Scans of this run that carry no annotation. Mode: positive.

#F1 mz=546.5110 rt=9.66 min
Ion m/z | 546.5114 | 123.1164 | 529.3687 | 510.4728 | 509.9752 | 403.2311 | 544.7667
RelativeIntensity | 100 | 4 | 3 | 1 | 1 | 1 | 1

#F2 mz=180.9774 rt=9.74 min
Ion m/z | 98.9745 | 140.0010 | 180.9784 | 117.0565 | 121.1206 | 139.9684 | 122.9796 | 54.9888 | 123.0790 | 139.0856 | 122.9414 | 121.0289 | 61.0678 | 121.9611
RelativeIntensity | 100 | 32 | 28 | 15 | 15 | 14 | 10 | 8 | 7 | 7 | 6 | 6 | 6 | 5

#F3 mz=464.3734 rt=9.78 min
Ion m/z | 464.3706 | 74.0978 | 88.1130 | 431.0819 | 381.2323 | 186.1517 | 171.1412 | 447.2968 | 431.1058 | 89.1197 | 149.0276 | 429.1022 | 423.3473 | 102.1280
RelativeIntensity | 100 | 49 | 7 | 3 | 3 | 3 | 2 | 2 | 2 | 2 | 2 | 2 | 2 | 1

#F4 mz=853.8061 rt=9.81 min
Ion m/z | 853.8057 | 771.6483 | 818.7606 | 552.5096 | 802.6192 | 818.6523 | 551.4913 | 836.7923 | 788.6054 | 750.7073 | 818.6891 | 818.7883 | 836.7206 | 580.5422
RelativeIntensity | 100 | 18 | 2 | 2 | 2 | 2 | 1 | 1 | 1 | 1 | 1 | 1 | 1 | 1

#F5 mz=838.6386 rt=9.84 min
Ion m/z | 653.5532 | 761.5095 | 773.5347 | 791.5507 | 551.5060 | 565.4982 | 821.7355 | 803.5671 | 821.6119 | 521.2581 | 563.5433 | 551.4810 | 751.5353 | 564.5325
RelativeIntensity | 100 | 77 | 50 | 49 | 20 | 17 | 14 | 12 | 12 | 11 | 8 | 7 | 7 | 6

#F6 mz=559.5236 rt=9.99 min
Ion m/z | 559.5211 | 525.8961 | 525.9244 | 123.1146 | 524.4865 | 542.4195 | 542.9160 | 541.5159
RelativeIntensity | 100 | 5 | 4 | 4 | 2 | 2 | 2 | 2

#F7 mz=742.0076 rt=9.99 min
Ion m/z | 742.0081 | 577.8505 | 659.9274 | 627.5335 | 668.6320 | 601.5103 | 576.8286 | 468.4211 | 725.4940 | 496.4439
RelativeIntensity | 100 | 25 | 9 | 4 | 2 | 1 | 1 | 1 | 1 | 1

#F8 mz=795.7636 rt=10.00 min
Ion m/z | 550.4913 | 524.4748 | 522.4597 | 523.4715 | 549.4880 | 521.4563 | 496.4448 | 495.4406 | 578.5210 | 778.6976 | 552.5067 | 577.5186 | 536.4724 | 793.1901
RelativeIntensity | 100 | 92 | 83 | 55 | 53 | 49 | 16 | 11 | 8 | 5 | 3 | 3 | 2 | 2

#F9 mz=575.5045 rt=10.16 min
Ion m/z | 575.5035 | 149.0221 | 279.1584 | 280.1617 | 205.0861 | 150.0254 | 206.0891 | 557.5563 | 263.2349 | 265.2562 | 121.1014 | 81.0723 | 297.1902
RelativeIntensity | 100 | 16 | 14 | 13 | 8 | 5 | 5 | 1 | 1 | 1 | 1 | 1 | 1

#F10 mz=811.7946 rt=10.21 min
Ion m/z | 538.4843 | 537.4808 | 551.4931 | 539.4930 | 540.4940 | 552.4982 | 536.4762 | 550.4937 | 553.5110 | 565.5115 | 554.5140 | 566.5174 | 535.4703 | 525.4811
RelativeIntensity | 100 | 83 | 60 | 60 | 52 | 51 | 41 | 25 | 15 | 14 | 13 | 12 | 9 | 8

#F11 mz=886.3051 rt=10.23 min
Ion m/z | 564.5051 | 869.7505 | 565.5083 | 627.5281 | 626.5246 | 613.5076 | 851.7891 | 563.4996 | 612.5074 | 886.2939 | 538.4934 | 539.4982 | 612.5629 | 552.5090
RelativeIntensity | 100 | 77 | 73 | 60 | 53 | 49 | 48 | 41 | 40 | 36 | 35 | 31 | 28 | 23

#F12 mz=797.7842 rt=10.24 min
Ion m/z | 524.4747 | 552.5054 | 523.4706 | 551.5020 | 724.6960 | 239.2370 | 795.1980 | 538.4921 | 211.2055 | 240.2405 | 522.8077 | 537.4864 | 123.1161 | 313.2737
RelativeIntensity | 100 | 79 | 73 | 52 | 5 | 4 | 3 | 3 | 3 | 2 | 2 | 1 | 1 | 1

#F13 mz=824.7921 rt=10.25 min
Ion m/z | 551.4955 | 550.4913 | 553.5102 | 552.5067 | 549.4875 | 579.5264 | 524.4761 | 525.4788 | 578.5238 | 523.4726 | 577.5183 | 807.7256 | 822.1291 | 239.2362
RelativeIntensity | 100 | 85 | 51 | 47 | 28 | 25 | 22 | 21 | 19 | 8 | 5 | 4 | 2 | 2

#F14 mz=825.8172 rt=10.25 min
Ion m/z | 551.4949 | 552.4996 | 550.4910 | 553.5099 | 554.5126 | 579.5246 | 525.4777 | 580.5280 | 526.4809 | 524.4756 | 549.4852 | 578.5213 | 808.7372 | 523.4705
RelativeIntensity | 100 | 99 | 52 | 48 | 39 | 21 | 20 | 19 | 15 | 12 | 12 | 10 | 4 | 3

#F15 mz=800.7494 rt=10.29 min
Ion m/z | 526.4827 | 525.4785 | 554.5077 | 527.4847 | 553.5103 | 555.5157 | 524.4758 | 727.7153 | 552.5054 | 523.4759 | 551.5077 | 661.6722 | 798.7949
RelativeIntensity | 100 | 83 | 61 | 57 | 38 | 38 | 31 | 13 | 11 | 7 | 4 | 3 | 3

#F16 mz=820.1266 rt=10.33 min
Ion m/z | 549.4874 | 547.4662 | 577.5219 | 551.4846 | 551.5091 | 575.4933 | 521.4628 | 784.8130 | 802.8170 | 802.8409
RelativeIntensity | 100 | 57 | 18 | 17 | 17 | 16 | 7 | 4 | 2 | 2

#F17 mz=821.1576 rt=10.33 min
Ion m/z | 549.4872 | 550.4902 | 551.4994 | 548.4720 | 577.5167 | 523.4720 | 552.5065 | 551.5224 | 521.4615 | 547.4684 | 804.8165 | 521.4349 | 575.4899 | 547.7366
RelativeIntensity | 100 | 48 | 40 | 27 | 22 | 22 | 10 | 9 | 6 | 6 | 5 | 4 | 4 | 4

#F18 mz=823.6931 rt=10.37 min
Ion m/z | 550.4900 | 552.5053 | 549.4866 | 551.5016 | 578.5223 | 524.4756 | 523.4726 | 577.5189 | 806.7318 | 313.2736 | 239.2364 | 821.1250 | 314.2757 | 237.2207
RelativeIntensity | 100 | 83 | 73 | 56 | 26 | 25 | 14 | 11 | 4 | 3 | 3 | 3 | 2 | 2

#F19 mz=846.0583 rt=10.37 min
Ion m/z | 575.5010 | 547.4707 | 573.4957 | 577.5095 | 523.4706 | 829.7391 | 551.4934 | 829.8605 | 549.4755 | 579.5308 | 661.5984 | 471.4908 | 828.7386 | 781.8104
RelativeIntensity | 100 | 86 | 55 | 54 | 46 | 37 | 29 | 26 | 23 | 22 | 20 | 13 | 13 | 13

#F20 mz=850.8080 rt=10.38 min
Ion m/z | 577.5103 | 576.5070 | 579.5249 | 551.4944 | 550.4914 | 578.5214 | 575.5041 | 549.4884 | 552.5071 | 553.5099 | 833.7532 | 605.5417 | 604.5352 | 848.0610
RelativeIntensity | 100 | 84 | 83 | 79 | 76 | 75 | 31 | 30 | 28 | 27 | 12 | 7 | 5 | 4

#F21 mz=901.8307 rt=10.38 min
Ion m/z | 602.5225 | 601.5190 | 604.5372 | 884.7758 | 603.5339 | 579.5242 | 628.5316 | 578.5209 | 627.5275 | 580.5293 | 630.5484 | 576.5072 | 577.5167 | 626.5234
RelativeIntensity | 100 | 55 | 46 | 29 | 23 | 13 | 13 | 12 | 10 | 10 | 7 | 5 | 5 | 3

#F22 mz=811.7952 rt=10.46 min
Ion m/z | 538.4924 | 552.5080 | 537.4900 | 551.5052 | 738.7112 | 566.5226 | 524.4795 | 239.2385 | 539.4932 | 809.1725 | 523.4745
RelativeIntensity | 100 | 53 | 52 | 25 | 2 | 2 | 2 | 1 | 1 | 1 | 1

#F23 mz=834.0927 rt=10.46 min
Ion m/z | 562.5281 | 561.5232 | 560.5093 | 577.5168 | 563.5284 | 551.5040 | 534.4965 | 816.7643 | 559.5066 | 533.4991 | 549.4780 | 816.7289 | 588.5433 | 576.5145
RelativeIntensity | 100 | 48 | 45 | 29 | 25 | 23 | 22 | 18 | 15 | 13 | 12 | 11 | 11 | 10

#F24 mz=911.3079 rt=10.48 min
Ion m/z | 829.7283 | 911.3129 | 102.1282 | 608.8632 | 607.8542 | 103.1307 | 573.4872 | 610.8763 | 609.8799 | 104.0710 | 612.8918 | 551.5020 | 606.8423 | 606.8746
RelativeIntensity | 100 | 16 | 9 | 3 | 3 | 3 | 3 | 2 | 2 | 2 | 1 | 1 | 1 | 1

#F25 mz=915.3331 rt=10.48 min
Ion m/z | 915.3351 | 611.8769 | 610.8743 | 612.8866 | 613.8900 | 830.7306 | 616.5365 | 615.5290 | 593.5365 | 898.7778 | 592.5401 | 609.8744 | 857.7424 | 601.5127
RelativeIntensity | 100 | 32 | 29 | 19 | 7 | 7 | 7 | 4 | 3 | 3 | 3 | 2 | 2 | 2

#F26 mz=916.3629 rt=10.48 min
Ion m/z | 611.8806 | 612.8868 | 613.8882 | 610.8766 | 616.5395 | 856.7327 | 831.7234 | 614.9125 | 614.8833 | 603.5224 | 617.5330 | 898.7844 | 615.5159 | 609.8963
RelativeIntensity | 100 | 97 | 32 | 9 | 5 | 4 | 3 | 3 | 3 | 3 | 2 | 2 | 2 | 2

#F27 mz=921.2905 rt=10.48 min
Ion m/z | 88.1131 | 89.1160 | 577.5175 | 855.7297 | 616.9061 | 552.5043 | 551.5100 | 904.7996 | 614.9008 | 89.0713 | 918.9239
RelativeIntensity | 100 | 9 | 3 | 2 | 2 | 2 | 2 | 2 | 1 | 1 | 1

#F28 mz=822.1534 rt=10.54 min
Ion m/z | 549.4865 | 551.5018 | 523.4672 | 577.5145 | 550.5372 | 523.4912 | 735.5893 | 237.2235 | 313.2652 | 548.5028 | 579.5257 | 537.5080 | 805.7622
RelativeIntensity | 100 | 50 | 10 | 10 | 3 | 3 | 3 | 2 | 2 | 2 | 1 | 1 | 1

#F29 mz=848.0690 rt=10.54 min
Ion m/z | 575.5063 | 549.4918 | 577.5188 | 829.7208 | 551.5182 | 603.5456 | 526.5111 | 831.7555 | 551.4958 | 237.2181 | 829.7448 | 576.5276 | 562.5192 | 339.3011
RelativeIntensity | 100 | 98 | 94 | 14 | 13 | 8 | 8 | 6 | 5 | 4 | 4 | 3 | 3 | 1

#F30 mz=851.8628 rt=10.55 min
Ion m/z | 578.5209 | 552.5051 | 577.5168 | 551.5016 | 553.5095 | 579.5322 | 834.7636 | 550.4922 | 580.5269 | 580.1019 | 849.0691 | 239.2367 | 265.2527 | 580.4683
RelativeIntensity | 100 | 89 | 82 | 64 | 12 | 11 | 9 | 7 | 6 | 6 | 5 | 5 | 4 | 3

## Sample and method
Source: Mus musculus
Run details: method: QTOF positive mode; material: macrophages; genotype: wild type; treatment: adipocyte conditioned medium, palmitate + oleate
Title: Metabolomics Workbench ST000684 - GNPS - Effect of fatty acids on macrophage (wild type versus knockout) lipid levels
Accession: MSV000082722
